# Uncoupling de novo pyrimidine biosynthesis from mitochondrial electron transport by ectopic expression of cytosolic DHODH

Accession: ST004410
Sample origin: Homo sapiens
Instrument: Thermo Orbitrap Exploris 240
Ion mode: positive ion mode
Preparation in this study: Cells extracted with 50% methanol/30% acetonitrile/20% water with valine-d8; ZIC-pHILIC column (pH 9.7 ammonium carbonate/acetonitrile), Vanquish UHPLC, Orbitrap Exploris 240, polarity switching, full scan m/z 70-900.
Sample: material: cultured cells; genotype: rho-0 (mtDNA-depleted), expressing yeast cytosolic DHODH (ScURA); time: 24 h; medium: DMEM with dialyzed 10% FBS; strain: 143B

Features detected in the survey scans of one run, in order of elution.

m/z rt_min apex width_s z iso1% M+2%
133.108 4.66 1.2e5 7 - - -
132.081 4.66 9.4e4 7 - - -
248.149 4.68 8.4e4 22 - - -
291.070 4.69 2.6e5 14 - - -
223.144 4.69 1.7e5 21 - - -
210.124 4.69 1.3e5 21 - - -
132.108 4.69 1.2e5 18 - - -
257.074 4.69 8.2e4 16 - - -
269.088 4.69 7.6e4 18 - - -
190.107 4.71 1.0e6 20 - - -
289.176 4.71 1.9e5 20 - - -
307.044 4.71 9.6e4 15 - - -
137.046 4.71 9.6e4 12 - - -
132.106 4.73 3.3e5 11 - - -
212.089 4.73 1.3e5 19 - - -
208.133 4.73 1.1e5 16 - - -
212.102 4.73 9.4e4 23 - - -
95.060 4.73 6.3e4 53 - - -
150.054 4.74 1.3e5 4 - - -
240.144 4.76 1.1e5 8 - - -
258.108 4.79 5.4e5 26 - - -
123.055 4.79 1.3e5 76 - - -
270.145 4.79 1.2e5 23 - - -
158.027 4.79 6.6e4 21 - - -
150.055 4.80 2.2e5 9 - - -
150.053 4.80 9.9e4 14 - - -
133.134 4.80 7.4e4 17 - - -
407.160 4.82 1.9e5 14 - - -
194.022 4.83 4.0e5 18 - - -
176.038 4.83 2.8e5 25 - - -
151.058 4.83 2.1e5 17 - - -
102.055 4.83 1.9e5 19 - - -
388.190 4.83 1.3e5 17 1 24 -
491.179 4.83 1.2e5 17 - - -
102.037 4.83 7.3e4 13 - - -
280.090 4.85 2.9e5 22 1 11 -
201.085 4.85 2.4e5 17 - - -
161.092 4.87 3.0e5 16 - - -
179.103 4.87 1.5e5 16 - - -
193.095 4.87 1.1e5 70 - - -
361.146 4.87 1.0e5 15 - - -
405.110 4.87 1.0e5 20 - - -
259.112 4.87 6.4e4 31 - - -
85.076 4.88 3.1e5 4 - - -
103.087 4.88 1.8e5 6 - - -
304.010 4.88 8.8e4 25 - - -
365.055 4.88 7.2e4 14 - - -
188.035 4.88 7.0e4 13 - - -
261.121 4.90 2.3e5 84 - - -
166.053 4.90 1.2e5 13 - - -
188.071 4.91 1.0e6 4 - - -
205.097 4.91 1.0e6 4 - - -
255.134 4.91 8.8e5 40 - - -
148.043 4.91 2.0e5 14 - - -
150.061 4.91 1.9e5 10 - - -
152.063 4.91 1.2e5 15 - - -
153.057 4.91 7.5e4 17 - - -
151.055 4.93 1.1e5 16 - - -
155.054 4.94 1.5e5 11 - - -
133.072 4.94 8.1e4 13 - - -
216.067 4.96 2.0e5 51 - - -
212.102 4.96 8.2e4 40 - - -
367.208 4.96 7.8e4 38 - - -
310.140 4.97 1.0e5 24 - - -
256.137 4.99 1.2e5 35 - - -
157.061 5.01 9.7e4 17 - - -
212.090 5.04 1.7e5 10 - - -
213.087 5.08 2.2e5 33 - - -
224.113 5.08 2.2e5 16 - - -
212.099 5.08 1.6e5 6 - - -
236.073 5.08 1.3e5 63 - - -
190.107 5.10 8.5e5 16 - - -
445.165 5.10 2.7e5 63 - - -
138.055 5.10 6.3e4 20 - - -
194.102 5.11 3.7e5 17 1 11 -
205.091 5.11 1.1e5 10 - - -
286.176 5.11 8.8e4 17 - - -
249.061 5.15 7.0e5 18 - - -
416.185 5.15 2.9e5 17 1 16 -
176.092 5.15 2.7e5 18 - - -
431.169 5.15 1.2e5 14 1 32 -
159.092 5.16 1.0e6 17 1 13 -
250.051 5.16 6.5e5 67 - - -
227.079 5.16 4.0e5 15 1 14 -
170.060 5.16 1.4e5 14 - - -
130.065 5.16 1.0e5 17 - - -
175.087 5.16 8.0e4 15 - - -
475.133 5.16 7.1e4 16 - - -
189.068 5.16 6.8e4 13 - - -
409.187 5.18 2.4e5 14 - - -
206.094 5.18 1.1e5 18 - - -
218.092 5.19 1.3e5 17 - - -
221.092 5.19 1.1e5 16 - - -
205.091 5.19 1.1e5 8 - - -
219.076 5.19 7.6e4 18 - - -
299.197 5.21 2.3e5 29 - - -
243.053 5.21 2.0e5 17 1 21 -
261.145 5.21 1.9e5 37 - - -
146.060 5.21 1.6e5 17 - - -
316.223 5.21 1.2e5 16 - - -
299.160 5.21 8.6e4 56 - - -
132.081 5.21 7.3e4 15 - - -
443.229 5.21 6.8e4 18 - - -
235.080 5.22 2.2e5 109 - - -
205.103 5.22 9.0e4 17 - - -
227.114 5.22 8.8e4 17 - - -
250.064 5.22 8.0e4 18 - - -
460.149 5.24 1.3e5 19 - - -
188.066 5.24 1.0e5 7 - - -
384.180 5.24 1.0e5 18 - - -
205.092 5.24 9.8e4 8 - - -
238.107 5.26 6.6e4 21 - - -
286.661 5.27 8.0e4 23 - - -
308.145 5.30 9.9e4 21 - - -
294.170 5.32 9.0e4 30 - - -
295.129 5.33 8.8e4 25 - - -
112.051 5.33 8.5e4 16 - - -
257.150 5.35 3.0e5 31 - - -
244.093 5.35 1.1e5 15 - - -
284.197 5.36 1.3e5 81 - - -
128.954 5.36 6.6e4 23 - - -
266.075 5.38 1.1e5 15 - - -
230.114 5.38 6.7e4 21 - - -
315.159 5.39 1.0e5 37 - - -
322.187 5.39 7.0e4 22 - - -
358.270 5.41 6.6e4 20 - - -
367.144 5.41 6.3e4 23 - - -
127.050 5.43 3.2e5 20 - - -
80.131 5.44 8.4e5 5 - - -
253.155 5.44 1.2e5 17 - - -
238.012 5.44 8.1e4 41 - - -
297.144 5.44 7.1e4 30 - - -
198.076 5.44 6.6e4 16 - - -
262.176 5.47 2.0e5 14 - - -
204.087 5.47 1.8e5 28 - - -
195.123 5.49 6.9e5 80 - - -
220.118 5.49 2.2e5 4 - - -
385.256 5.49 1.5e5 21 - - -
208.118 5.49 1.3e5 41 - - -
194.048 5.50 9.3e5 21 - - -
203.139 5.50 6.7e5 16 1 11 -
319.055 5.52 7.9e4 33 - - -
365.106 5.52 7.0e4 82 - - -
244.079 5.53 5.5e5 19 - - -
203.103 5.53 3.4e5 36 - - -
260.149 5.53 1.8e5 14 - - -
222.097 5.53 1.3e5 44 - - -
126.133 5.53 1.1e5 8 - - -
746.570 5.53 9.1e4 20 - - -
186.076 5.53 8.2e4 37 - - -
733.558 5.55 2.1e5 18 - - -
303.192 5.55 1.9e5 16 - - -
397.218 5.55 1.8e5 30 - - -
162.050 5.55 1.7e5 18 - - -
746.606 5.55 1.3e5 20 1 48 -
198.112 5.55 9.4e4 17 - - -
336.181 5.55 6.9e4 20 - - -
476.307 5.55 6.5e4 14 - - -
760.586 5.57 8.1e5 20 1 48 -
356.218 5.57 6.3e5 17 - - -
786.601 5.57 3.7e5 20 1 55 -
118.083 5.57 1.9e5 14 - - -
196.080 5.57 1.5e5 26 - - -
118.069 5.57 9.0e4 7 - - -
718.575 5.57 7.4e4 18 - - -
243.170 5.57 6.4e4 21 - - -
256.059 5.57 6.3e4 26 - - -
199.071 5.58 4.3e5 7 - - -
244.129 5.58 3.9e5 30 1 11 -
747.573 5.58 6.5e4 8 - - -
126.134 5.60 5.7e5 6 - - -
732.554 5.60 4.7e5 19 - - -
706.539 5.60 1.6e5 16 1 46 -
411.285 5.60 1.3e5 12 - - -
806.570 5.60 9.9e4 15 - - -
174.039 5.60 8.4e4 12 - - -
316.285 5.60 6.9e4 34 - - -
270.106 5.60 6.4e4 23 - - -
194.048 5.61 8.4e5 8 1 10 -
130.086 5.61 6.0e5 8 - - -
257.074 5.61 4.4e5 13 1 12 -
194.118 5.61 3.8e5 21 - - -
758.570 5.61 3.3e5 18 1 42 -
212.102 5.61 1.4e5 15 - - -
404.206 5.61 1.3e5 9 - - -
357.221 5.61 1.2e5 15 - - -
159.113 5.61 1.0e5 16 - - -
768.590 5.61 1.0e5 15 - - -
131.082 5.61 8.8e4 14 - - -
307.185 5.61 8.8e4 21 - - -
209.128 5.61 8.2e4 19 - - -
134.081 5.61 7.8e4 19 - - -
734.567 5.61 7.8e4 13 1 71 -
810.600 5.61 7.7e4 17 - - -
500.297 5.61 7.5e4 19 - - -
291.085 5.61 7.2e4 10 - - -
119.083 5.63 2.5e5 14 - - -
79.125 5.63 1.8e5 13 - - -
212.089 5.63 1.2e5 31 - - -
784.586 5.63 1.2e5 18 - - -
